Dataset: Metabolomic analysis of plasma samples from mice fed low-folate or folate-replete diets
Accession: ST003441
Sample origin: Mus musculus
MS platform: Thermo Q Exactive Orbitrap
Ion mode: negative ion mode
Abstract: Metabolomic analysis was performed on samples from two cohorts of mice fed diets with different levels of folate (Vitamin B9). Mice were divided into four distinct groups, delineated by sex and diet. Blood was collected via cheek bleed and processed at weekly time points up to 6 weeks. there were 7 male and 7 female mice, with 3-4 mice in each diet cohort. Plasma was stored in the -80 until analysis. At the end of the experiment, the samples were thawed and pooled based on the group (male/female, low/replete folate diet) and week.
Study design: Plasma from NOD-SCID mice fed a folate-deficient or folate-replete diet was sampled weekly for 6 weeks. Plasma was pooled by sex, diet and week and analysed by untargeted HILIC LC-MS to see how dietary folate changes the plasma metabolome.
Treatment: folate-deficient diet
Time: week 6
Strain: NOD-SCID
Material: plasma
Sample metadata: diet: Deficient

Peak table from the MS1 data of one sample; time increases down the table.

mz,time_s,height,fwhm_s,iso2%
142.999,385,5.4e4,17,-
156.054,385,4.8e4,14,-
655.229,385,4.4e4,11,-
153.055,385,4.0e4,14,-
176.057,385,3.2e4,17,-
93.001,385,3.0e4,75,-
186.057,385,3.0e4,14,-
139.999,385,2.9e4,13,-
473.119,385,2.7e4,12,-
225.934,385,2.6e4,9,-
328.156,385,2.5e4,25,-
374.117,386,1.5e5,18,-
241.039,386,1.2e5,20,-
437.016,386,9.0e4,14,-
451.137,386,7.7e4,15,-
407.174,386,7.5e4,9,-
361.968,386,7.3e4,17,-
324.006,386,5.9e4,22,-
330.998,386,5.9e4,26,-
281.032,386,4.5e4,23,-
403.045,386,4.4e4,19,-
324.073,386,3.5e4,17,-
580.181,386,2.7e4,5,-
328.024,388,2.3e5,21,-
140.987,388,1.3e5,13,-
142.067,388,1.2e5,15,-
392.127,388,1.1e5,24,-
137.025,388,8.5e4,17,-
204.081,388,6.5e4,9,-
640.246,388,5.8e4,14,-
399.987,388,3.8e4,24,-
888.572,388,3.3e4,78,-
376.090,388,2.9e4,9,-
330.020,388,2.9e4,17,-
562.973,388,2.9e4,14,-
596.124,388,2.7e4,13,-
203.096,388,2.6e4,8,-
380.130,389,5.3e4,17,-
205.090,389,5.2e4,15,-
372.972,389,3.4e4,53,-
301.768,389,2.7e4,8,-
253.051,390,4.8e4,14,-
349.092,390,2.6e4,18,-
130.067,390,2.4e4,12,-
310.097,391,1.6e5,18,-
201.114,391,5.4e4,27,-
120.997,391,2.8e4,19,-
265.058,392,1.6e5,23,-
331.030,392,7.3e4,15,-
316.111,392,7.1e4,15,-
190.055,392,3.8e4,15,-
297.918,392,3.1e4,24,-
182.013,394,8.6e4,11,-
496.124,394,5.9e4,18,-
414.109,394,4.6e4,20,-
141.003,394,3.6e4,115,-
189.089,394,3.4e4,13,-
205.090,394,3.0e4,7,-
347.004,394,2.4e4,7,-
80.965,395,2.8e5,124,-
348.088,395,1.8e5,24,-
234.922,395,5.6e4,30,-
292.768,396,1.2e5,63,-
296.115,396,3.5e4,116,-
185.057,396,3.0e4,25,-
150.068,396,2.6e4,10,-
199.955,396,2.5e4,28,-
495.120,397,2.3e5,21,-
294.766,397,1.6e5,139,-
411.091,397,8.8e4,36,-
301.141,397,4.8e4,19,-
283.802,397,4.1e4,119,-
361.039,397,3.9e4,11,-
174.963,397,2.4e4,28,-
310.903,398,8.5e4,25,-
229.156,398,3.6e4,21,-
166.047,398,3.0e4,27,-
312.732,398,3.0e4,46,-
293.892,398,2.9e4,14,-
395.974,398,2.6e4,6,-
467.142,399,4.5e4,21,-
439.016,399,3.6e4,7,-
194.058,399,3.6e4,14,-
145.062,399,3.1e4,14,-
272.019,399,2.8e4,64,-
126.020,401,1.0e5,14,-
249.008,401,8.3e4,14,-
414.877,401,3.2e4,81,-
370.870,401,3.2e4,23,-
390.951,401,2.7e4,21,-
242.079,402,2.0e5,14,-
127.052,402,3.5e4,39,-
286.913,402,2.8e4,20,-
209.024,402,2.6e4,5,-
144.031,403,1.6e5,13,-
180.053,403,9.3e4,14,-
141.067,403,4.8e4,18,-
187.025,403,3.4e4,24,-
169.062,403,3.3e4,18,-
699.500,403,2.5e4,12,-
340.105,404,8.1e4,15,-
79.957,404,7.8e4,21,-
82.030,404,2.8e4,52,-
308.078,405,1.0e5,15,-
296.764,407,1.1e5,127,-
159.078,407,3.4e4,17,-
314.730,407,2.5e4,37,-
298.957,408,9.7e4,15,-
303.120,408,8.5e4,18,-
229.034,408,4.6e4,15,-
303.766,408,3.6e4,82,-
367.152,408,3.5e4,13,-
312.113,408,3.1e4,7,-
163.005,408,2.9e4,13,-
431.105,408,2.7e4,8,-
144.997,408,2.6e4,17,-
345.013,409,2.8e5,14,-
107.934,409,1.9e5,236,-
291.090,409,1.8e5,9,-
367.038,409,1.5e5,11,-
267.035,409,1.3e5,14,-
125.991,409,1.0e5,11,-
374.150,409,7.3e4,14,-
203.054,409,5.9e4,15,-
241.010,409,5.4e4,14,-
266.039,409,4.2e4,13,-
293.001,409,3.4e4,14,-
336.080,409,3.2e4,6,-
246.067,409,3.2e4,7,-
378.932,409,2.4e4,11,-
101.025,410,2.8e5,15,-
300.987,410,2.7e5,14,-
376.935,410,1.6e5,15,-
247.064,410,1.5e5,9,-
335.116,410,1.2e5,11,-
196.073,410,1.1e5,13,-
299.990,410,8.7e4,14,-
387.078,410,7.8e4,11,-
344.017,410,7.6e4,14,-
145.051,410,6.6e4,20,-
290.094,410,5.9e4,7,-
122.976,410,5.4e4,70,-
219.019,410,5.0e4,14,-
366.995,410,5.0e4,17,-
201.035,410,4.5e4,12,-
422.990,410,4.3e4,11,-
404.980,410,4.1e4,12,-
285.046,410,4.0e4,14,-
374.088,410,3.7e4,13,-
454.912,410,3.4e4,13,-
249.025,410,3.1e4,9,-
349.113,410,3.1e4,7,-
264.088,410,2.5e4,13,-
452.091,410,2.5e4,14,-
278.125,411,2.0e5,15,-
113.025,411,2.0e5,14,-
301.006,411,1.6e5,18,-
318.997,411,1.2e5,15,-
131.035,411,1.1e5,14,-
130.051,411,1.1e5,17,-
222.013,411,9.9e4,14,-
202.969,411,6.7e4,13,-
378.964,411,6.7e4,14,-
203.068,411,4.7e4,20,-
201.018,411,4.5e4,11,-
187.867,411,4.4e4,114,-
172.993,411,4.4e4,38,-
298.762,411,3.7e4,72,-
370.979,411,3.6e4,12,-
225.969,411,3.6e4,11,-
203.042,411,3.5e4,15,-
291.008,411,3.4e4,9,-
74.025,411,3.3e4,58,-
444.973,411,3.2e4,9,-
334.120,411,3.1e4,9,-
371.093,411,3.1e4,8,-
93.046,413,1.6e5,13,-
199.038,413,1.5e5,12,-
289.017,413,7.3e4,17,-
167.035,413,7.2e4,13,-
236.932,413,5.6e4,17,-
369.061,413,4.1e4,9,-
124.998,413,3.6e4,11,-
346.014,413,3.5e4,13,-
224.028,413,3.4e4,14,-
125.025,413,3.4e4,26,-
163.071,413,3.4e4,13,-
352.106,413,3.3e4,18,-
305.019,413,3.2e4,9,-
97.030,413,3.2e4,30,-
124.955,413,2.9e4,9,-
170.102,413,2.7e4,77,-
239.113,413,2.7e4,40,-
396.975,413,2.5e4,9,-
294.102,413,2.5e4,11,-
222.890,413,2.4e4,8,-
79.957,414,1.1e5,18,-
160.992,414,5.6e4,13,-
173.094,414,5.2e4,13,-
83.014,414,4.0e4,14,-
207.069,414,2.8e4,12,-
159.018,414,2.8e4,8,-
318.001,414,2.8e4,8,-
174.017,414,2.5e4,7,-
234.935,415,7.6e4,17,-
158.083,415,5.8e4,20,-
256.094,415,2.7e4,7,-
179.002,416,2.6e4,15,-
102.020,416,2.4e4,23,-
153.031,417,2.6e5,14,-
216.100,417,1.7e5,14,-
869.127,417,8.5e4,12,-
265.045,417,8.4e4,13,-
331.068,417,3.0e4,17,-
699.501,417,2.6e4,10,-
230.104,418,1.1e5,14,-
320.049,418,4.9e4,12,-
279.164,418,2.7e4,102,-
328.926,418,2.5e4,26,-
361.008,420,7.0e4,18,-
377.143,420,6.0e4,68,-
420.856,420,2.5e4,32,-
376.072,421,4.4e4,15,-
137.987,421,2.6e4,80,-
179.057,422,9.8e4,15,-
185.869,422,4.7e4,109,-
209.828,422,3.2e4,120,-
284.034,422,2.9e4,13,-
117.056,422,2.6e4,58,-
283.031,422,2.4e4,21,-
174.955,423,1.5e5,87,-
161.010,423,5.6e4,14,-
395.033,423,4.5e4,11,-
250.037,423,3.7e4,67,-
173.958,424,2.2e5,89,-
868.411,424,6.1e4,37,-
126.056,424,2.7e4,158,-
228.932,426,6.4e4,62,-
86.025,426,3.2e4,127,-
75.009,427,1.8e5,13,-
206.047,427,1.7e5,69,-
143.047,427,9.0e4,13,-
439.059,427,6.1e4,12,-
869.269,427,5.9e4,10,-
114.902,427,3.9e4,104,-
293.115,428,2.6e5,14,-
233.078,428,8.5e4,13,-
128.072,428,6.2e4,14,-
215.068,428,5.8e4,14,-
206.083,428,3.9e4,15,-
219.172,428,3.8e4,43,-
235.954,428,2.8e4,86,-
93.019,428,2.6e4,13,-
241.072,428,2.5e4,46,-
868.983,429,9.2e4,36,-
166.047,429,2.8e4,24,-
241.120,429,2.6e4,13,-
197.083,429,2.5e4,21,-
868.697,430,1.6e5,26,-
198.866,430,8.5e4,206,-
136.992,430,6.5e4,140,-
281.113,430,4.4e4,24,-
157.026,430,4.3e4,10,-
113.036,430,4.3e4,27,-
291.037,430,3.1e4,10,-
116.105,430,2.9e4,12,-
279.907,430,2.4e4,39,-
158.046,430,2.4e4,10,-
315.073,432,2.4e5,14,-
136.864,432,2.0e5,95,-
127.077,432,1.0e5,20,-
171.067,433,2.4e5,18,-
255.133,433,2.0e5,14,-
217.109,433,1.6e5,17,-
298.914,433,1.2e5,90,-
313.932,433,3.1e4,80,-
250.923,433,2.9e4,12,-
290.038,434,2.2e5,17,-
327.160,434,7.6e4,15,-
390.982,434,5.9e4,15,-
121.082,434,4.3e4,11,-
117.069,434,4.0e4,12,-
262.029,434,3.9e4,14,-
370.870,434,3.9e4,81,-
380.863,434,3.5e4,67,-
296.052,434,3.0e4,12,-
491.992,434,2.8e4,42,-
190.073,434,2.8e4,11,-
194.119,434,2.7e4,83,-
450.949,434,2.7e4,14,-
172.143,434,2.5e4,15,-
632.176,435,1.4e5,145,17
372.972,435,1.2e5,17,-
371.976,435,3.4e4,12,-
398.874,435,3.0e4,38,-
136.937,435,2.8e4,19,-
344.148,435,2.7e4,13,-
868.551,436,1.3e5,14,-
294.994,436,8.6e4,15,-
272.019,436,4.0e4,51,-
248.925,436,3.9e4,13,-
207.831,438,1.8e5,193,-
868.840,438,1.3e5,21,-
290.030,438,4.6e4,64,-
297.918,438,3.6e4,92,-
436.859,438,3.3e4,61,-
168.078,438,2.7e4,19,-
299.914,438,2.7e4,39,-
155.083,438,2.6e4,76,-
293.998,438,2.6e4,14,-
221.119,438,2.5e4,100,-
181.037,439,5.4e4,12,-
355.099,439,4.3e4,64,-
200.174,439,2.4e4,6,-
204.914,440,6.3e4,64,-
320.896,440,6.1e4,48,-
319.068,440,4.4e4,18,-
156.955,440,4.1e4,38,-
276.110,440,3.5e4,23,-
392.033,440,3.2e4,42,-
908.926,440,3.0e4,14,-
165.077,441,6.6e4,12,-
244.906,441,3.3e4,50,-
357.885,441,2.5e4,37,-
304.067,442,6.9e4,13,-
253.117,442,5.8e4,8,-
851.073,442,3.9e4,17,-
206.950,442,3.5e4,68,-
227.104,442,2.9e4,45,-
118.051,442,2.8e4,69,-
404.939,445,8.4e4,11,-
310.130,445,6.7e4,126,-
366.081,445,3.9e4,18,-
245.115,445,3.0e4,13,-
858.530,445,2.6e4,24,-
152.072,445,2.4e4,32,-
326.962,446,1.1e5,12,-
345.024,446,3.1e4,10,-
187.098,447,2.7e5,18,-
323.099,447,5.6e4,36,-
376.138,447,2.7e4,17,-
343.093,447,2.5e4,8,-
175.073,448,1.4e5,13,-
132.067,448,1.3e5,12,-
300.040,448,9.2e4,65,-
260.013,448,3.9e4,12,-
166.047,448,2.8e4,10,-
303.101,448,2.7e4,6,-
429.153,448,2.6e4,10,-
164.036,448,2.5e4,48,-
119.067,448,2.4e4,10,-
251.102,449,2.1e5,11,-
288.022,449,1.6e5,11,-
298.094,449,7.7e4,14,-
257.116,449,7.5e4,11,-
154.049,449,4.5e4,14,-
293.892,449,3.7e4,75,-
215.104,449,3.5e4,23,-
261.135,449,2.7e4,18,-
125.097,449,2.7e4,19,-
209.067,451,1.1e5,12,-
402.135,451,9.2e4,17,-
325.145,451,8.1e4,14,-
156.067,451,4.4e4,68,-
294.036,451,3.4e4,11,-
166.062,451,2.7e4,40,-
361.152,451,2.5e4,14,-
219.099,451,2.4e4,29,-
227.093,452,5.3e4,134,-
244.120,452,3.0e4,107,-
300.073,452,2.9e4,13,-
851.240,452,2.9e4,14,-
294.889,453,2.5e4,71,-
869.819,454,7.5e4,10,-
249.008,454,6.1e4,17,-
317.113,454,4.6e4,7,-
187.109,455,2.3e5,12,-
269.213,455,2.4e4,18,-
376.072,457,1.4e5,13,-
869.619,457,7.1e4,6,-
201.077,457,6.5e4,134,-
151.062,458,2.0e5,12,-
869.416,458,3.9e4,18,-
729.345,458,3.1e4,10,-
966.467,459,2.0e5,9,-
966.800,459,1.2e5,25,-
333.013,459,6.6e4,11,-
159.030,459,5.5e4,17,-
870.220,459,4.7e4,20,-
391.093,459,4.5e4,19,-
308.082,459,4.3e4,17,-
966.132,459,3.7e4,33,-
349.151,459,3.2e4,14,-
311.115,459,3.0e4,83,-
276.800,459,2.7e4,40,-
242.042,460,2.2e5,18,-
269.115,460,1.8e5,17,-
218.023,460,1.0e5,14,-
310.903,460,9.5e4,83,-
308.014,460,8.3e4,19,-
